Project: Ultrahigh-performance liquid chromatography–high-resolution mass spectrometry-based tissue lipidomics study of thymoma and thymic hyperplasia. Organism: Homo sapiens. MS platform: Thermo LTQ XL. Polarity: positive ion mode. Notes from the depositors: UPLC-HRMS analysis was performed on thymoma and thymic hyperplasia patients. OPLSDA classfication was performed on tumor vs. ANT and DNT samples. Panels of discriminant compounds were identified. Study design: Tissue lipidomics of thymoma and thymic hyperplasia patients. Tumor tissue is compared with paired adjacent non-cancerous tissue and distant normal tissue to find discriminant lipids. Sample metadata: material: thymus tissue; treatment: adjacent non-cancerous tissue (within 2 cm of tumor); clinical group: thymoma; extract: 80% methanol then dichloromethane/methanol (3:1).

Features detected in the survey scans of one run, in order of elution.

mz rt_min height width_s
158.081 16.84 3.1e3 6
102.869 16.86 5.0e4 8
105.872 16.86 2.8e4 7
929.752 16.86 1.3e4 8
105.983 16.86 1.3e4 5
940.829 16.86 1.1e4 9
839.707 16.86 6.6e3 8
852.798 16.86 6.2e3 9
109.075 16.86 4.2e3 5
228.989 16.86 3.9e3 12
338.341 16.86 3.8e3 10
1005.862 16.86 3.6e3 5
912.797 16.87 2.4e4 11
379.000 16.87 6.7e3 12
272.937 16.87 5.0e3 8
955.770 16.87 4.8e3 7
891.738 16.87 4.1e3 5
916.864 16.87 3.8e3 7
312.362 16.87 3.4e3 8
734.736 16.87 3.2e3 8
324.216 16.89 5.8e4 10
205.085 16.89 1.4e4 12
100.111 16.89 6.7e3 17
134.986 16.89 5.6e3 10
799.747 16.89 3.4e3 6
144.065 16.91 4.2e3 9
250.971 16.91 3.4e3 9
228.149 16.91 3.4e3 12
312.016 16.91 3.3e3 8
162.148 16.92 3.2e3 7
901.760 16.95 4.3e4 6
901.837 16.95 4.0e4 9
848.732 16.95 3.9e4 7
103.316 16.95 3.7e4 10
848.827 16.95 1.5e4 5
848.708 16.95 1.5e4 8
827.709 16.95 8.0e3 13
907.758 16.95 7.7e3 4
223.148 16.95 7.0e3 15
921.727 16.97 2.1e4 10
